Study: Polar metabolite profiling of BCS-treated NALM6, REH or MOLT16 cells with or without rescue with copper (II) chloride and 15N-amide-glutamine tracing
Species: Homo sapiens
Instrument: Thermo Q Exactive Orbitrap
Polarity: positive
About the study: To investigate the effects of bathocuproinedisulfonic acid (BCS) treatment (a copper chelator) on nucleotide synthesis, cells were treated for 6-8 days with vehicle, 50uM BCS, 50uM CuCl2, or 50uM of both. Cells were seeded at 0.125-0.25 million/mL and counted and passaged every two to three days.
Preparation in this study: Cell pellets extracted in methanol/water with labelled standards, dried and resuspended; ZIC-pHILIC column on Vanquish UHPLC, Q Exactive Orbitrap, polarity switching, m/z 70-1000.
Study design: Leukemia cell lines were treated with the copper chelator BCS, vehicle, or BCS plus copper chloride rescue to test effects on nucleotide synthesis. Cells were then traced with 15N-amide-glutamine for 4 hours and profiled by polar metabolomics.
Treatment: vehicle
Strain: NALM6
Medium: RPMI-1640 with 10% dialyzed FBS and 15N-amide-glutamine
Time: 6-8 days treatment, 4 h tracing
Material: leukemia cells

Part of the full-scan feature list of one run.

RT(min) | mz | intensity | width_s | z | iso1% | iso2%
2.97 | 417.020 | 1.1e6 | 22 | 1 | 20 | 8
3.00 | 123.055 | 3.5e6 | 12 | 1 | 7 | -
3.02 | 124.087 | 2.4e6 | 6 | - | - | -
3.02 | 85.076 | 2.0e6 | 7 | - | - | -
3.02 | 170.118 | 1.6e6 | 22 | 1 | 10 | -
3.02 | 98.071 | 1.0e6 | 6 | - | - | -
3.07 | 304.298 | 1.1e6 | 49 | 1 | 22 | -
3.12 | 192.087 | 7.1e6 | 15 | 1 | 8 | 2
3.12 | 470.067 | 1.1e6 | 9 | - | - | -
3.17 | 137.082 | 1.5e6 | 7 | - | - | -
3.17 | 140.082 | 1.1e6 | 6 | - | - | -
3.17 | 112.087 | 1.0e6 | 9 | - | - | -
3.17 | 136.087 | 8.0e5 | 6 | - | - | -
3.29 | 85.076 | 1.6e6 | 4 | - | - | -
3.34 | 112.087 | 1.6e6 | 6 | - | - | -
3.34 | 98.071 | 9.9e5 | 7 | - | - | -
3.34 | 73.076 | 8.7e5 | 6 | - | - | -
3.34 | 166.098 | 7.7e5 | 43 | - | - | -
3.34 | 137.082 | 7.6e5 | 7 | - | - | -
3.37 | 124.087 | 1.3e6 | 9 | - | - | -
3.39 | 185.092 | 6.3e6 | 19 | 1 | 9 | -
3.39 | 477.949 | 5.5e6 | 55 | 1 | 17 | 16
3.47 | 170.081 | 4.3e6 | 16 | 1 | 8 | -
3.51 | 232.154 | 1.2e6 | 22 | 1 | 12 | -
3.54 | 113.071 | 7.0e6 | 18 | 1 | 6 | -
3.56 | 878.872 | 2.3e6 | 22 | 1 | 37 | 30
3.56 | 131.034 | 1.5e6 | 15 | 1 | 7 | -
3.59 | 502.041 | 1.1e6 | 7 | - | - | -
3.59 | 470.067 | 9.3e5 | 7 | - | - | -
3.61 | 466.906 | 2.5e6 | 28 | 1 | 15 | 19
3.64 | 873.916 | 2.8e6 | 23 | 1 | 42 | 33
3.66 | 168.066 | 1.7e6 | 16 | 1 | 10 | -
3.68 | 450.932 | 9.1e6 | 25 | 1 | 17 | 11
3.81 | 445.977 | 9.6e7 | 68 | 1 | 18 | 13
3.81 | 257.076 | 2.2e6 | 55 | 1 | 10 | -
3.81 | 343.112 | 1.8e6 | 22 | 1 | 18 | -
3.88 | 172.061 | 1.1e6 | 25 | 1 | 8 | -
3.90 | 410.939 | 1.8e6 | 65 | - | - | -
3.90 | 445.965 | 1.5e6 | 25 | - | - | -
3.93 | 180.087 | 8.4e6 | 38 | 1 | 7 | -
3.93 | 335.105 | 3.4e6 | 44 | - | - | -
3.93 | 445.944 | 7.2e5 | 67 | - | - | -
3.97 | 124.087 | 3.1e6 | 6 | - | - | -
4.02 | 301.102 | 1.0e6 | 25 | 1 | 15 | -
4.10 | 124.087 | 2.3e6 | 6 | - | - | -
4.14 | 137.059 | 7.2e5 | 20 | 1 | 13 | 58
4.17 | 136.062 | 7.8e6 | 19 | 1 | 5 | 100
4.22 | 143.082 | 3.7e6 | 22 | 1 | 7 | -
4.24 | 841.942 | 9.9e5 | 52 | - | - | -
4.26 | 124.087 | 2.7e6 | 4 | - | - | -
4.26 | 101.071 | 7.2e5 | 4 | - | - | -
4.29 | 98.071 | 1.1e6 | 4 | - | - | -
4.31 | 117.085 | 2.1e6 | 6 | - | - | -
4.43 | 117.085 | 3.0e6 | 10 | 1 | 4 | -
4.51 | 124.087 | 2.3e6 | 7 | 1 | 6 | -
4.53 | 255.043 | 9.9e5 | 9 | - | - | -
4.58 | 289.054 | 1.2e7 | 20 | 1 | 11 | 2
4.65 | 350.001 | 8.0e5 | 113 | - | - | -
4.68 | 124.087 | 9.2e5 | 4 | - | - | -
4.70 | 255.043 | 1.9e6 | 4 | 1 | 10 | -
4.77 | 89.997 | 1.1e6 | 25 | - | - | -
4.77 | 253.116 | 9.7e5 | 22 | - | - | -
4.77 | 128.101 | 8.1e5 | 10 | - | - | -
4.80 | 220.118 | 3.1e6 | 78 | - | - | -
4.80 | 144.982 | 2.1e6 | 55 | 1 | 5 | 34
4.80 | 167.090 | 1.4e6 | 23 | - | - | -
4.82 | 120.081 | 6.8e6 | 23 | 1 | 6 | -
4.82 | 254.124 | 1.3e6 | 23 | 1 | 11 | -
4.87 | 176.114 | 1.8e7 | 19 | - | - | -
4.87 | 166.086 | 1.4e7 | 19 | - | - | -
4.87 | 129.105 | 1.2e7 | 23 | - | - | -
4.89 | 124.087 | 3.0e6 | 6 | - | - | -
4.89 | 175.110 | 1.5e6 | 23 | - | - | -
4.92 | 195.077 | 3.0e6 | 22 | - | - | -
4.92 | 120.066 | 8.5e5 | 49 | - | - | -
4.94 | 112.087 | 7.5e5 | 6 | - | - | -
4.94 | 83.060 | 7.3e5 | 15 | - | - | -
4.94 | 101.071 | 7.1e5 | 6 | - | - | -
4.97 | 148.061 | 1.6e6 | 61 | - | - | -
5.04 | 255.043 | 1.3e6 | 6 | - | - | -
5.16 | 124.087 | 1.0e6 | 6 | - | - | -
5.21 | 173.092 | 3.9e6 | 12 | 1 | 7 | -
5.21 | 88.076 | 1.3e6 | 13 | 1 | 5 | -
5.23 | 809.974 | 3.0e7 | 70 | 1 | 36 | 23
5.23 | 86.096 | 2.2e6 | 7 | - | - | -
5.23 | 417.003 | 1.9e6 | 78 | - | - | -
5.23 | 89.997 | 1.5e6 | 22 | - | - | -
5.33 | 101.071 | 7.4e5 | 6 | - | - | -
5.33 | 97.076 | 7.4e5 | 6 | - | - | -
5.38 | 139.119 | 7.8e6 | 20 | - | - | -
5.38 | 86.096 | 3.6e6 | 17 | - | - | -
5.38 | 92.110 | 1.3e6 | 22 | - | - | -
5.47 | 255.043 | 1.2e6 | 13 | - | - | -
5.52 | 192.087 | 2.6e6 | 38 | 1 | 9 | -
5.59 | 89.997 | 1.3e6 | 26 | - | - | -
5.59 | 129.056 | 8.6e5 | 26 | - | - | -
5.62 | 414.004 | 1.5e8 | 78 | 1 | 17 | 8
5.62 | 378.967 | 2.3e6 | 80 | - | - | -
5.62 | 124.087 | 2.2e6 | 6 | - | - | -
5.62 | 813.971 | 7.3e5 | 71 | - | - | -
5.67 | 413.982 | 1.4e6 | 64 | - | - | -
5.67 | 144.982 | 9.9e5 | 7 | - | - | -
5.71 | 86.096 | 4.5e6 | 10 | - | - | -
5.71 | 353.115 | 2.8e6 | 7 | 1 | 16 | 5
5.71 | 413.993 | 1.9e6 | 9 | - | - | -
5.74 | 171.077 | 3.4e6 | 6 | 1 | 7 | -
5.74 | 127.062 | 9.3e5 | 23 | - | - | -
5.76 | 132.102 | 2.6e7 | 7 | - | - | -
5.76 | 139.119 | 1.2e7 | 7 | - | - | -
5.76 | 144.982 | 1.1e6 | 28 | - | - | -
5.81 | 255.043 | 1.2e6 | 6 | - | - | -
5.81 | 367.003 | 9.8e5 | 32 | - | - | -
5.84 | 124.087 | 8.6e6 | 6 | 1 | 7 | -
5.88 | 132.102 | 3.3e7 | 15 | 1 | 7 | -
5.88 | 139.119 | 1.6e7 | 15 | 1 | 0 | -
5.88 | 86.096 | 9.0e6 | 17 | 1 | 5 | -
5.88 | 364.988 | 6.5e6 | 94 | 1 | 15 | 8
5.88 | 118.086 | 5.1e6 | 19 | 1 | 6 | -
5.88 | 92.110 | 3.4e6 | 22 | - | - | -
5.88 | 263.075 | 2.0e6 | 29 | 1 | 10 | -
5.88 | 162.076 | 8.0e5 | 20 | - | - | -
5.93 | 351.009 | 1.0e7 | 52 | 1 | 15 | 9
5.93 | 168.011 | 7.2e6 | 55 | 1 | 9 | 5
5.93 | 171.149 | 2.8e6 | 45 | - | - | -
5.93 | 245.065 | 9.5e5 | 32 | - | - | -
5.96 | 335.014 | 1.4e6 | 58 | - | - | -
5.96 | 319.019 | 1.2e6 | 73 | - | - | -
5.98 | 225.087 | 1.1e6 | 22 | - | - | -
6.01 | 150.058 | 1.4e6 | 6 | - | - | -
6.03 | 156.072 | 4.1e6 | 6 | - | - | -
6.15 | 112.087 | 1.1e6 | 6 | - | - | -
6.15 | 140.082 | 7.6e5 | 6 | - | - | -
6.15 | 101.071 | 7.3e5 | 6 | - | - | -
6.15 | 151.098 | 7.2e5 | 6 | - | - | -
6.20 | 188.071 | 3.6e6 | 22 | 1 | 12 | -
6.20 | 205.097 | 2.6e6 | 22 | 1 | 12 | -
6.22 | 124.087 | 2.8e6 | 6 | - | - | -
6.22 | 98.071 | 9.6e5 | 6 | - | - | -
6.22 | 203.103 | 7.3e5 | 19 | 1 | 9 | -
6.25 | 160.061 | 8.9e5 | 34 | - | - | -
6.27 | 156.072 | 1.9e7 | 17 | - | - | -
6.27 | 150.058 | 1.1e7 | 23 | 1 | 6 | 5
6.27 | 138.049 | 6.1e6 | 22 | 1 | 1 | 5
6.27 | 133.032 | 4.2e6 | 22 | 1 | 6 | 5
6.27 | 109.063 | 9.0e5 | 20 | - | - | -
6.27 | 155.069 | 8.5e5 | 22 | - | - | -
6.27 | 90.055 | 8.4e5 | 32 | - | - | -
6.27 | 158.068 | 8.0e5 | 22 | - | - | -
6.32 | 124.087 | 2.4e6 | 6 | - | - | -
6.32 | 192.051 | 1.9e6 | 31 | 1 | 8 | -
6.35 | 102.055 | 2.7e6 | 41 | - | - | -
6.44 | 141.066 | 1.7e6 | 21 | 1 | 6 | -
6.52 | 159.077 | 1.3e6 | 19 | 1 | 7 | -
6.54 | 337.030 | 3.9e6 | 76 | - | - | -
6.54 | 124.087 | 8.8e5 | 16 | - | - | -
6.61 | 112.087 | 7.2e5 | 6 | - | - | -
6.79 | 418.960 | 6.0e6 | 54 | 1 | 15 | 7
6.86 | 814.930 | 4.2e6 | 62 | 1 | 35 | 23
6.86 | 434.934 | 1.1e6 | 41 | 1 | 17 | 14
6.86 | 158.154 | 1.0e6 | 28 | - | - | -
6.98 | 222.097 | 8.8e5 | 28 | - | - | -
7.03 | 118.086 | 4.6e6 | 24 | 1 | 5 | -
7.03 | 124.100 | 3.7e6 | 19 | - | - | -
7.03 | 158.154 | 1.8e6 | 16 | 1 | 10 | -
7.03 | 77.091 | 9.7e5 | 18 | - | - | -
7.03 | 100.112 | 8.9e5 | 134 | - | - | -
7.06 | 120.066 | 5.1e6 | 25 | 1 | 4 | -
7.06 | 117.074 | 1.1e6 | 6 | - | - | -
7.08 | 836.907 | 7.6e5 | 19 | 1 | 32 | 23
7.16 | 171.149 | 2.9e6 | 77 | - | - | -
7.18 | 165.051 | 7.7e5 | 21 | 1 | 12 | 15
7.25 | 139.050 | 1.9e6 | 10 | 1 | 6 | -
7.25 | 201.087 | 1.1e6 | 10 | 1 | 10 | -
7.25 | 116.066 | 9.0e5 | 13 | - | - | -
7.25 | 261.143 | 8.1e5 | 9 | 1 | 13 | -
7.28 | 70.065 | 3.1e6 | 21 | 1 | 6 | -
7.28 | 157.061 | 2.7e6 | 12 | 1 | 7 | -
7.28 | 192.051 | 1.5e6 | 12 | 1 | 6 | 8
7.28 | 282.082 | 1.1e6 | 10 | 1 | 10 | 99
7.28 | 231.097 | 1.0e6 | 10 | 1 | 10 | -
7.28 | 127.050 | 7.9e5 | 10 | - | - | -
7.30 | 116.071 | 1.2e8 | 18 | 1 | 0 | -
7.30 | 122.084 | 1.3e7 | 18 | - | - | -
7.30 | 117.074 | 7.0e6 | 21 | 1 | 2 | -
7.30 | 117.068 | 1.1e6 | 12 | 1 | 7 | -
7.30 | 202.071 | 9.8e5 | 18 | 1 | 9 | -
7.33 | 306.081 | 1.0e6 | 12 | 1 | 14 | -
7.35 | 124.087 | 2.6e6 | 6 | - | - | -
7.42 | 378.138 | 6.6e6 | 13 | 1 | 16 | 3
7.45 | 247.092 | 1.5e6 | 16 | 1 | 10 | -
7.47 | 136.076 | 4.1e6 | 7 | - | - | -
7.52 | 182.081 | 1.4e7 | 13 | 1 | 10 | -
7.52 | 165.055 | 3.7e6 | 13 | 1 | 9 | -
7.52 | 454.176 | 2.0e6 | 12 | 1 | 10 | -
7.52 | 444.149 | 1.9e6 | 12 | 1 | 22 | 5
7.52 | 130.068 | 1.6e6 | 13 | - | - | -
7.52 | 115.039 | 1.6e6 | 19 | 1 | 6 | -
7.52 | 187.072 | 1.5e6 | 25 | 1 | 8 | -
7.52 | 127.076 | 9.7e5 | 13 | - | - | -
7.52 | 191.106 | 9.3e5 | 13 | - | - | -
7.52 | 169.061 | 8.5e5 | 16 | 1 | 9 | -
7.55 | 263.075 | 3.6e7 | 21 | 1 | 11 | 2
7.55 | 192.109 | 1.6e7 | 13 | - | - | -
7.55 | 245.065 | 1.2e7 | 21 | 1 | 11 | 1
7.55 | 145.100 | 4.2e6 | 13 | - | - | -
7.55 | 174.085 | 3.6e6 | 13 | - | - | -
7.55 | 285.057 | 3.5e6 | 19 | 1 | 11 | 2
7.55 | 124.087 | 2.6e6 | 6 | - | - | -
7.55 | 123.044 | 1.4e6 | 13 | 1 | 7 | -
7.55 | 308.133 | 8.4e5 | 22 | 1 | 14 | -
7.55 | 156.075 | 7.4e5 | 13 | - | - | -
7.57 | 292.102 | 9.4e5 | 24 | 1 | 11 | -
7.60 | 220.094 | 7.5e5 | 19 | 1 | 10 | -
7.62 | 189.087 | 2.3e6 | 16 | 1 | 9 | -
7.62 | 171.077 | 8.7e5 | 16 | 1 | 8 | -
7.74 | 162.113 | 4.3e6 | 16 | 1 | 7 | -
7.77 | 122.081 | 5.2e7 | 19 | 1 | 0 | 1
7.77 | 104.071 | 2.8e6 | 21 | 1 | 6 | -
7.77 | 123.085 | 2.6e6 | 18 | 1 | 13 | -
7.77 | 118.086 | 1.6e6 | 89 | - | - | -
7.82 | 278.086 | 1.1e6 | 27 | 1 | 10 | -
7.94 | 307.065 | 1.1e6 | 30 | 1 | 14 | -
7.99 | 173.092 | 7.2e5 | 16 | 1 | 8 | -
8.02 | 208.045 | 2.4e6 | 73 | 1 | 6 | 3
8.04 | 230.027 | 5.0e6 | 28 | 1 | 6 | 1
8.04 | 162.076 | 7.2e5 | 37 | - | - | -
8.07 | 250.104 | 8.1e5 | 13 | 1 | 9 | -
8.12 | 124.087 | 1.1e6 | 6 | - | - | -
8.14 | 166.053 | 7.5e6 | 13 | 1 | 5 | -
8.17 | 172.067 | 7.1e5 | 13 | - | - | -
8.22 | 225.048 | 2.0e6 | 10 | 1 | 6 | -
8.24 | 203.067 | 4.4e7 | 13 | 1 | 8 | 1
8.24 | 185.056 | 1.8e7 | 13 | 1 | 8 | 1
8.24 | 167.045 | 8.2e6 | 13 | 1 | 9 | -
8.24 | 137.035 | 6.9e6 | 13 | 1 | 6 | 1
8.24 | 139.050 | 7.4e5 | 15 | 1 | 9 | -
8.26 | 216.050 | 1.9e6 | 13 | 1 | 9 | -
8.26 | 155.045 | 1.9e6 | 13 | 1 | 8 | -
8.29 | 178.071 | 6.5e6 | 13 | 1 | 6 | -
8.29 | 187.072 | 7.7e5 | 12 | - | - | -
8.29 | 160.061 | 7.2e5 | 15 | - | - | -
8.31 | 247.057 | 2.9e6 | 10 | 1 | 6 | -
8.31 | 148.061 | 2.4e6 | 31 | 1 | 6 | -
8.34 | 319.004 | 3.1e6 | 13 | 1 | 11 | 9
8.34 | 124.087 | 2.5e6 | 7 | - | - | -
8.36 | 192.051 | 1.2e7 | 25 | 1 | 7 | 1
8.36 | 323.011 | 4.7e6 | 13 | 1 | 7 | 10
8.36 | 217.082 | 1.9e6 | 24 | 1 | 8 | -
8.36 | 180.087 | 1.3e6 | 13 | 1 | 6 | -
8.36 | 298.092 | 1.1e6 | 10 | 1 | 8 | -
8.36 | 303.048 | 8.7e5 | 10 | 1 | 13 | -
8.36 | 236.076 | 8.2e5 | 22 | 1 | 7 | -
8.41 | 74.096 | 1.2e6 | 211 | - | - | -
8.51 | 202.035 | 6.8e6 | 13 | 1 | 7 | -
8.56 | 232.042 | 2.4e6 | 13 | 1 | 7 | -
8.56 | 219.097 | 1.9e6 | 15 | 1 | 10 | -
8.61 | 212.095 | 5.8e6 | 40 | 1 | 7 | 5
8.61 | 174.040 | 3.0e6 | 16 | 1 | 6 | -
8.61 | 190.035 | 2.2e6 | 68 | 1 | 8 | -
8.61 | 147.029 | 1.3e6 | 16 | - | - | -
8.61 | 194.066 | 1.2e6 | 15 | 1 | 8 | -
8.61 | 225.072 | 8.7e5 | 71 | - | - | -
8.61 | 218.066 | 7.4e5 | 16 | - | - | -
8.61 | 191.066 | 7.3e5 | 49 | - | - | -
8.63 | 206.066 | 7.1e5 | 12 | - | - | -
8.66 | 713.062 | 4.0e6 | 12 | 1 | 9 | 78
8.66 | 711.065 | 3.6e6 | 12 | 1 | 7 | -
8.66 | 717.057 | 2.0e6 | 12 | 1 | 6 | 35
8.66 | 709.068 | 1.8e6 | 12 | 1 | 7 | -
8.66 | 338.049 | 1.7e6 | 12 | - | - | -
8.66 | 340.045 | 1.3e6 | 13 | - | - | -
8.66 | 336.052 | 8.1e5 | 13 | - | - | -
8.66 | 444.055 | 7.2e5 | 12 | - | - | -
8.68 | 120.066 | 2.1e7 | 9 | 1 | 4 | 1
8.68 | 125.076 | 6.5e6 | 10 | - | - | -
8.68 | 102.055 | 3.5e6 | 9 | 1 | 5 | -
8.68 | 74.060 | 1.8e6 | 10 | - | - | -
8.68 | 106.086 | 1.1e6 | 31 | - | - | -
8.68 | 107.065 | 7.8e5 | 10 | - | - | -
8.71 | 132.066 | 1.1e8 | 12 | 1 | 6 | 1
8.71 | 86.060 | 3.0e6 | 10 | - | - | -
8.71 | 412.116 | 2.4e6 | 9 | 1 | 13 | 4
8.71 | 98.071 | 8.8e5 | 7 | - | - | -
8.71 | 114.055 | 7.7e5 | 15 | - | - | -
8.73 | 233.076 | 3.5e6 | 16 | 1 | 8 | -
8.73 | 125.000 | 1.2e6 | 7 | - | - | -
8.73 | 124.087 | 1.1e6 | 4 | - | - | -
8.73 | 215.066 | 1.0e6 | 24 | - | - | -
8.76 | 258.098 | 1.5e6 | 19 | - | - | -
8.76 | 362.082 | 7.7e5 | 18 | - | - | -
8.78 | 132.076 | 1.3e8 | 16 | 1 | 0 | -
8.78 | 133.080 | 6.8e6 | 16 | 1 | 2 | -
8.78 | 90.055 | 2.9e6 | 4 | - | - | -
8.78 | 104.107 | 1.9e6 | 7 | - | - | -
8.78 | 133.074 | 1.6e6 | 10 | - | - | -
8.81 | 441.161 | 9.6e6 | 13 | 1 | 21 | 4
8.83 | 132.081 | 9.5e5 | 9 | - | - | -
8.83 | 259.107 | 8.9e5 | 18 | - | - | -
8.85 | 258.109 | 2.6e8 | 18 | 1 | 9 | 1
8.85 | 280.091 | 4.3e6 | 13 | 1 | 9 | -
8.85 | 184.073 | 1.7e6 | 16 | 1 | 7 | -
8.85 | 125.000 | 1.6e6 | 12 | - | - | -
8.85 | 94.062 | 1.2e6 | 6 | - | - | -
8.88 | 130.063 | 1.1e6 | 12 | - | - | -
8.88 | 666.130 | 8.1e5 | 12 | 1 | 34 | 16
8.90 | 90.055 | 8.9e6 | 12 | 1 | 2 | -
8.90 | 171.149 | 2.8e6 | 81 | - | - | -
8.98 | 355.067 | 1.0e6 | 27 | 1 | 13 | -
9.00 | 148.061 | 1.4e6 | 9 | - | - | -
9.00 | 232.042 | 7.6e5 | 12 | - | - | -
9.03 | 170.058 | 9.3e6 | 12 | 1 | 5 | 1
9.05 | 348.069 | 1.5e6 | 13 | 1 | 9 | 90
9.08 | 104.107 | 8.4e6 | 18 | 1 | 6 | -
9.08 | 147.077 | 2.5e6 | 6 | - | - | -
9.08 | 146.093 | 1.6e6 | 13 | - | - | -
9.08 | 124.087 | 9.9e5 | 6 | - | - | -
9.08 | 102.068 | 9.4e5 | 4 | - | - | -
9.10 | 84.044 | 6.1e6 | 6 | - | - | -
9.13 | 664.114 | 9.2e6 | 13 | 1 | 24 | 21
9.13 | 132.050 | 2.5e6 | 6 | - | - | -
9.15 | 123.055 | 2.1e6 | 16 | 1 | 9 | -
9.17 | 126.022 | 2.4e7 | 13 | 1 | 2 | 5
9.17 | 110.027 | 1.1e6 | 16 | - | - | -
9.20 | 130.045 | 1.9e6 | 15 | - | - | -
9.20 | 148.078 | 1.5e6 | 16 | - | - | -
9.20 | 130.054 | 1.5e6 | 15 | 1 | 8 | 102
9.20 | 251.036 | 1.2e6 | 10 | - | - | -
9.25 | 148.073 | 3.1e8 | 15 | 1 | 6 | 1
9.25 | 130.050 | 2.7e8 | 16 | 1 | 5 | 1
9.25 | 131.047 | 6.7e7 | 16 | 1 | 6 | -
9.25 | 84.044 | 1.5e7 | 13 | 1 | 4 | -
9.25 | 147.077 | 1.1e7 | 15 | 1 | 7 | 12
9.25 | 171.076 | 1.0e7 | 16 | 1 | 7 | -
9.25 | 102.068 | 4.2e6 | 13 | - | - | -
9.32 | 124.087 | 1.2e6 | 6 | - | - | -
9.37 | 177.039 | 5.4e6 | 16 | 1 | 7 | 3
9.37 | 87.055 | 3.5e6 | 7 | 1 | 5 | -
9.37 | 233.076 | 1.8e6 | 15 | - | - | -
9.39 | 133.061 | 5.5e7 | 12 | 1 | 5 | 1
9.39 | 361.056 | 8.6e6 | 15 | 1 | 14 | 2
9.39 | 378.082 | 2.9e6 | 16 | 1 | 17 | 3
9.39 | 192.050 | 2.6e6 | 19 | - | - | -
9.39 | 116.034 | 2.2e6 | 7 | 1 | 4 | -
9.39 | 336.089 | 1.8e6 | 20 | - | - | -
9.39 | 394.076 | 1.3e6 | 13 | - | - | -
9.39 | 361.181 | 1.3e6 | 15 | 1 | 15 | -
9.39 | 141.018 | 1.3e6 | 15 | - | - | -
9.39 | 106.050 | 1.0e6 | 6 | - | - | -
9.39 | 129.018 | 9.8e5 | 15 | - | - | -
9.39 | 210.061 | 8.1e5 | 19 | - | - | -
9.42 | 263.086 | 1.1e7 | 10 | 1 | 10 | 1
9.42 | 131.053 | 3.4e6 | 12 | - | - | -
9.42 | 360.059 | 1.9e6 | 15 | - | - | -
9.42 | 174.040 | 1.8e6 | 38 | - | - | -
9.42 | 493.110 | 1.5e6 | 12 | 1 | 20 | -
9.42 | 194.066 | 1.1e6 | 16 | 1 | 9 | -
9.42 | 199.022 | 1.1e6 | 12 | - | - | -
9.44 | 333.085 | 1.9e7 | 23 | 1 | 11 | 4
9.44 | 383.037 | 5.1e6 | 13 | 1 | 13 | -
9.44 | 382.041 | 1.4e6 | 12 | - | - | -
9.44 | 232.042 | 1.2e6 | 13 | 1 | 9 | -
9.44 | 245.076 | 1.1e6 | 10 | 1 | 8 | -
9.44 | 134.058 | 8.6e5 | 13 | - | - | -
9.44 | 399.011 | 7.5e5 | 12 | 1 | 15 | -
9.47 | 76.039 | 9.1e6 | 4 | - | - | -
9.47 | 104.071 | 2.3e6 | 13 | 1 | 5 | -
9.47 | 191.066 | 1.5e6 | 13 | - | - | -
9.47 | 294.081 | 7.2e5 | 12 | 1 | 18 | -
9.49 | 436.088 | 1.7e6 | 7 | 1 | 24 | -
9.52 | 224.076 | 3.6e6 | 13 | 1 | 8 | -
9.52 | 148.053 | 8.3e5 | 18 | - | - | -
9.52 | 355.067 | 7.8e5 | 10 | - | - | -
9.54 | 508.110 | 1.4e6 | 7 | - | - | -
9.54 | 185.071 | 9.7e5 | 6 | - | - | -
9.56 | 130.050 | 1.1e8 | 19 | - | - | -
9.56 | 76.039 | 4.7e7 | 9 | - | - | -
9.56 | 84.044 | 1.2e7 | 6 | 1 | 4 | -
9.56 | 102.055 | 1.1e7 | 7 | 1 | 5 | -
9.56 | 131.034 | 1.1e6 | 18 | - | - | -
9.59 | 148.061 | 2.4e8 | 9 | 1 | 6 | 1
9.59 | 84.044 | 1.4e7 | 4 | 1 | 4 | -
9.59 | 149.064 | 1.4e7 | 9 | 1 | 2 | -
9.61 | 76.039 | 7.0e7 | 15 | 1 | 3 | 1
9.61 | 149.058 | 3.2e6 | 16 | - | - | -
9.61 | 117.066 | 1.6e6 | 16 | - | - | -
9.61 | 98.984 | 1.3e6 | 7 | - | - | -
9.64 | 102.055 | 1.1e7 | 6 | 1 | 5 | -
9.64 | 154.074 | 2.4e6 | 18 | - | - | -
9.64 | 148.054 | 1.9e6 | 13 | - | - | -
9.66 | 184.073 | 8.1e8 | 15 | 1 | 5 | 1
9.66 | 125.000 | 6.1e6 | 13 | - | - | -
9.66 | 206.055 | 5.1e6 | 19 | - | - | -
9.66 | 106.050 | 2.7e6 | 22 | - | - | -
9.66 | 185.071 | 2.4e6 | 13 | - | - | -
9.66 | 389.120 | 1.8e6 | 12 | - | - | -
9.66 | 118.061 | 9.8e5 | 16 | - | - | -
9.66 | 399.127 | 8.8e5 | 10 | - | - | -
9.66 | 222.029 | 8.2e5 | 16 | - | - | -
9.69 | 367.137 | 5.9e7 | 13 | 1 | 10 | 2
9.69 | 216.063 | 3.1e6 | 15 | - | - | -
